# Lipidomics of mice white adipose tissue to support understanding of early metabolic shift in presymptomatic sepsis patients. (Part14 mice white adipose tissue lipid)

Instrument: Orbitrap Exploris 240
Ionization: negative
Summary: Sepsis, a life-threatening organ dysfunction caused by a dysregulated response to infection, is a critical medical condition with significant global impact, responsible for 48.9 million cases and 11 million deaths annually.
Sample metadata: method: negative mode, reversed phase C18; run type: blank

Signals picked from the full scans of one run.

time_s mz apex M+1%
1004 699.806 2.2e4 -
1005 621.860 2.2e4 -
1005 731.831 2.4e4 -
1006 580.866 2.3e4 -
1007 620.810 2.7e4 -
1007 627.806 2.8e4 -
1008 656.814 3.3e4 -
1008 484.834 3.2e4 -
1008 701.810 2.8e4 -
1008 227.967 2.4e4 -
1009 634.890 2.9e4 -
1009 828.762 2.4e4 -
1010 559.818 2.7e4 -
1010 475.886 2.5e4 -
1010 322.893 2.3e4 -
1010 620.844 3.4e4 -
1010 554.214 2.8e4 -
1010 368.905 2.5e4 -
1010 731.829 2.3e4 -
1011 556.816 5.3e4 -
1011 334.898 2.4e4 -
1011 313.164 2.3e4 -
1012 581.526 4.8e4 46
1012 531.883 4.5e4 -
1012 735.844 3.7e4 -
1012 524.866 2.8e4 -
1012 562.822 2.6e4 -
1012 489.214 2.5e4 -
1012 264.934 2.4e4 -
1012 502.850 2.3e4 -
1012 564.148 2.3e4 -
1012 666.841 4.7e4 -
1012 416.846 4.5e4 -
1012 309.174 4.2e4 -
1012 478.390 3.5e4 -
1012 506.132 3.4e4 -
1012 712.838 3.4e4 -
1012 328.966 3.3e4 -
1012 523.850 3.2e4 -
1012 591.838 3.1e4 -
1012 773.809 3.1e4 -
1012 580.866 3.1e4 -
1012 1101.877 3.0e4 -
1012 854.829 2.9e4 -
1012 387.875 2.7e4 -
1012 201.802 2.5e4 -
1012 610.561 2.5e4 -
1012 506.861 2.4e4 -
1012 388.891 2.4e4 -
1012 589.841 2.2e4 -
1012 704.813 2.2e4 -
1013 598.854 5.3e4 -
1013 530.867 4.4e4 -
1013 284.925 4.0e4 -
1013 344.135 3.8e4 -
1013 552.822 3.0e4 -
1013 227.931 2.7e4 -
1013 233.915 2.7e4 -
1013 434.893 2.7e4 -
1013 725.814 2.6e4 -
1013 453.866 2.5e4 -
1013 337.205 2.4e4 -
1013 272.959 2.4e4 -
1013 209.155 2.4e4 -
1013 459.327 2.4e4 -
1013 348.879 2.3e4 -
1013 584.815 2.2e4 -
1014 449.312 3.5e4 -
1014 667.857 3.4e4 -
1014 553.873 2.9e4 -
1014 299.960 2.8e4 -
1014 679.819 2.8e4 -
1014 782.830 2.6e4 -
1014 848.813 2.5e4 -
1014 493.852 2.4e4 -
1014 563.834 2.3e4 -
1014 786.842 4.4e4 -
1014 443.865 3.5e4 -
1014 740.846 3.1e4 -
1014 317.892 2.5e4 -
1014 666.060 2.3e4 -
1014 279.857 2.2e4 -
1015 341.108 2.5e4 -
1015 619.224 2.4e4 -
1015 331.979 2.4e4 -
1015 689.847 2.4e4 -
1016 634.822 2.5e4 -
1016 702.879 2.4e4 -
1016 515.114 2.3e4 -
1016 466.161 2.5e4 -
1017 498.848 2.9e4 -
1017 469.000 2.4e4 -
1017 356.910 2.3e4 -
1018 370.886 3.5e4 -
1018 987.696 3.0e4 -
1018 699.808 2.5e4 -
1018 597.135 2.3e4 -
1020 351.942 4.3e4 -
1021 630.810 2.9e4 -
1022 692.790 3.5e4 -
1022 657.828 2.8e4 -
1022 776.814 2.8e4 -
1023 288.858 2.4e4 -
1023 574.849 2.2e4 -
1024 702.808 2.3e4 -
1024 679.818 2.3e4 -
1024 295.955 2.8e4 -
1024 257.919 2.8e4 -
1024 498.847 2.5e4 -
1024 313.164 2.3e4 -
1025 701.809 2.5e4 -
1025 278.908 2.2e4 -
1026 438.874 2.8e4 -
1026 239.067 2.6e4 -
1026 299.905 2.5e4 -
1026 355.158 2.2e4 -
1026 588.826 2.7e4 -
1026 437.892 2.3e4 -
1027 659.825 3.6e4 -
1027 589.841 2.5e4 -
1027 315.877 2.2e4 -
1027 611.831 2.2e4 -
1027 326.904 2.2e4 -
1028 779.825 2.8e4 -
1028 227.495 2.2e4 -
1028 682.761 2.5e4 -
1028 792.789 2.3e4 -
1028 356.911 2.3e4 -
1029 339.915 3.9e4 -
1029 543.873 2.7e4 -
1029 844.801 2.4e4 -
1029 792.860 2.3e4 -
1030 515.114 3.7e4 -
1030 529.147 2.9e4 -
1030 634.822 2.8e4 -
1030 556.874 2.4e4 -
1031 447.920 2.8e4 -
1031 417.925 2.6e4 -
1031 227.967 2.3e4 -
1031 638.826 2.3e4 -
1032 233.915 3.0e4 -
1032 772.800 2.6e4 -
1032 627.806 2.4e4 -
1034 721.799 2.3e4 -
1034 322.893 2.2e4 -
1035 262.892 2.7e4 -
1035 571.868 2.5e4 -
1035 341.109 2.3e4 -
1035 296.951 2.2e4 -
1035 627.254 2.2e4 -
1036 514.164 4.4e4 -
1036 659.825 3.1e4 -
1037 500.141 2.5e4 -
1037 299.905 2.3e4 -
1038 433.872 3.1e4 -
1039 302.899 3.3e4 -
1039 404.882 3.0e4 -
1039 570.837 2.7e4 -
1039 427.860 2.8e4 -
1039 731.831 2.6e4 -
1040 634.890 3.2e4 -
1040 562.823 2.6e4 -
1040 489.214 2.3e4 -
1041 364.939 3.0e4 -
1041 735.844 2.9e4 -
1041 808.835 2.7e4 -
1041 656.815 2.8e4 -
1041 461.116 2.4e4 -
1042 227.931 2.5e4 -
1042 387.875 2.4e4 -
1043 566.903 3.7e4 -
1043 692.790 3.7e4 -
1043 631.821 3.1e4 -
1043 475.886 2.3e4 -
1043 396.891 2.3e4 -
1043 443.865 2.3e4 -
1044 708.826 4.1e4 -
1044 585.827 3.0e4 -
1044 757.835 2.5e4 -
1045 293.885 3.2e4 -
1045 779.827 2.8e4 -
1045 327.180 2.2e4 -
1047 216.937 4.5e4 -
1047 257.919 2.4e4 -
1047 282.941 2.3e4 -
1047 488.886 2.5e4 -
1048 652.802 2.5e4 -
1048 653.814 2.3e4 -
1048 437.892 2.2e4 -
1049 611.832 3.0e4 -
1049 393.894 2.8e4 -
1049 608.193 2.3e4 -
1049 350.928 2.8e4 -
1050 633.821 4.2e4 -
1051 494.245 2.8e4 -
1051 563.835 2.5e4 -
1051 517.841 2.4e4 -
1051 627.807 2.8e4 -
1051 493.853 2.7e4 -
1052 219.862 2.7e4 -
1053 599.870 4.1e4 -
1053 574.848 2.8e4 -
1053 560.886 2.6e4 -
1053 461.116 2.5e4 -
1053 418.915 2.4e4 -
1053 648.854 2.4e4 -
1053 411.881 2.3e4 -
1053 458.129 2.2e4 -
1054 400.783 2.5e4 -
1054 666.060 2.4e4 -
1054 375.877 2.3e4 -
1055 727.812 3.5e4 -
1055 525.144 2.2e4 -
1055 447.920 2.8e4 -
1055 854.830 2.7e4 -
1055 437.893 2.3e4 -
1057 420.899 3.0e4 -
1057 608.193 2.5e4 -
1057 356.910 2.3e4 -
1057 232.932 2.2e4 -
1058 689.847 2.9e4 -
1058 594.168 2.5e4 -
1059 418.915 2.6e4 -
1059 506.861 2.5e4 -
1059 358.860 2.4e4 -
1059 283.856 2.3e4 -
1059 366.905 2.2e4 -
1060 721.800 2.6e4 -
1060 642.837 2.3e4 -
1060 475.886 3.2e4 -
1060 679.819 2.5e4 72
1060 720.792 2.2e4 -
1062 604.196 2.9e4 -
1062 204.980 2.5e4 -
1062 443.865 2.4e4 -
1062 589.841 3.2e4 -
1062 257.919 2.8e4 -
1063 297.908 3.1e4 -
1063 525.144 2.4e4 -
1063 556.874 2.3e4 -
1064 1102.883 2.7e4 -
1064 331.979 2.2e4 -
1064 571.868 2.5e4 -
1065 705.821 2.6e4 -
1065 619.224 2.6e4 -
1066 453.867 2.6e4 -
1066 517.112 2.2e4 -
1066 322.893 2.3e4 -
1067 648.853 2.9e4 -
1068 740.847 3.8e4 -
1068 776.813 3.2e4 -
1068 779.826 3.1e4 -
1068 388.891 2.8e4 -
1068 780.826 2.5e4 -
1068 242.176 2.3e4 -
1068 461.881 2.3e4 -
1068 232.932 2.3e4 -
1068 264.934 2.3e4 -
1068 274.960 2.2e4 -
1068 385.938 2.2e4 -
1069 295.955 2.4e4 -
1070 552.822 3.0e4 -
1070 584.815 2.9e4 -
1070 526.218 2.4e4 -
1071 652.803 2.6e4 -
1071 417.925 2.4e4 -
1072 701.809 3.3e4 -
1072 524.866 3.2e4 -
1072 368.906 2.7e4 -
1072 220.040 2.7e4 -
1072 638.825 2.6e4 -
1072 363.942 2.5e4 -
1072 721.801 2.4e4 -
1072 355.158 2.4e4 -
1072 620.810 2.3e4 -
1072 489.214 3.3e4 -
1072 558.812 2.4e4 -
1073 611.832 3.7e4 -
1073 597.134 2.9e4 -
1073 574.848 2.6e4 -
1073 253.965 2.2e4 -
1074 379.932 3.5e4 -
1074 438.874 3.0e4 -
1074 485.912 3.4e4 -
1074 322.904 2.5e4 -
1074 543.846 2.2e4 -
1074 608.193 2.2e4 -
1075 402.885 3.3e4 -
1075 591.838 2.9e4 -
1075 498.848 2.5e4 -
1076 422.230 3.1e4 -
1076 634.890 2.6e4 -
1076 455.862 3.2e4 -
1076 517.112 2.7e4 -
1076 720.790 2.2e4 -
1076 799.820 2.2e4 -
1077 431.856 2.8e4 -
1078 782.832 4.0e4 -
1079 427.862 2.8e4 -
1079 353.200 2.7e4 -
1079 769.797 2.7e4 -
1079 438.874 2.7e4 -
1079 466.161 2.4e4 -
1079 424.911 2.4e4 -
1079 607.329 2.4e4 -
1079 646.243 2.4e4 -
1079 500.142 2.3e4 -
1080 1101.878 3.0e4 -
1080 543.162 2.8e4 -
1080 322.893 2.6e4 -
1080 381.868 2.4e4 -
1082 449.855 3.1e4 -
1082 485.886 2.8e4 -
1082 659.825 3.3e4 -
1082 446.103 3.0e4 -
1082 437.892 2.8e4 -
1082 342.969 2.2e4 -
1083 515.113 3.3e4 -
1083 495.109 3.2e4 -
1083 506.862 2.2e4 -
1084 666.060 2.5e4 -
1084 727.812 2.5e4 -
1084 494.836 2.5e4 -
1084 234.912 2.4e4 -
1085 523.850 3.1e4 -
1085 236.929 2.9e4 -
1085 808.835 2.8e4 -
1085 400.783 2.8e4 -
1085 420.899 2.7e4 -
1085 656.814 2.4e4 -
1085 248.952 2.4e4 -
1085 785.774 2.2e4 -
1085 302.899 2.2e4 -
1086 352.912 5.4e4 -
1086 453.925 2.3e4 -
1087 475.886 2.6e4 -
1087 597.856 2.6e4 -
1087 297.908 2.5e4 -
1087 597.134 2.2e4 -
1087 592.854 2.5e4 -
1087 313.164 2.4e4 -
1087 772.801 2.3e4 -
1087 342.969 2.2e4 -
1088 585.828 3.2e4 -
1088 689.848 2.8e4 -
1088 803.832 2.7e4 -
1088 366.905 2.4e4 -
1089 841.798 3.2e4 -
1089 735.845 2.8e4 -
1089 543.845 2.3e4 -
1089 657.829 2.3e4 -
1089 381.868 2.2e4 -
1089 634.891 2.7e4 -
1089 327.180 2.2e4 -
1090 399.927 3.3e4 -
1090 393.893 2.9e4 -
1091 773.810 2.7e4 -
1091 394.175 2.5e4 -
1091 798.806 2.5e4 -
1091 208.936 2.4e4 -
1091 227.494 2.3e4 -
1092 321.904 2.2e4 -
1093 769.797 2.3e4 -
1093 660.841 2.2e4 -
1093 506.132 3.6e4 -
1093 341.108 3.3e4 -
1093 652.803 2.9e4 -
1093 757.835 2.8e4 -
1093 385.953 2.2e4 -
1094 553.873 3.1e4 -
1094 484.834 2.6e4 -
1094 245.893 2.5e4 -
1095 355.158 3.1e4 -
1095 385.938 2.8e4 -
1095 253.965 2.7e4 -
1095 515.133 2.7e4 -
1095 256.955 2.4e4 -
1095 322.893 2.3e4 -
1095 795.799 2.8e4 -
1095 727.814 2.7e4 -
1095 666.059 2.6e4 -
1095 588.826 2.3e4 -
1095 499.843 2.3e4 -
1096 776.814 3.0e4 -
1096 452.884 2.6e4 -
1097 584.815 3.2e4 -
1097 254.101 3.2e4 -
1097 637.833 2.7e4 -
1097 370.002 2.4e4 -
1097 543.873 2.3e4 -
1097 259.897 2.5e4 -
1097 402.885 2.5e4 -
1097 543.162 2.2e4 -
1099 799.820 2.4e4 -
1099 808.835 2.4e4 -
1099 648.854 2.9e4 -
1099 591.837 2.7e4 -
1099 712.838 2.4e4 -
1100 417.924 2.5e4 -
1100 248.952 2.2e4 -
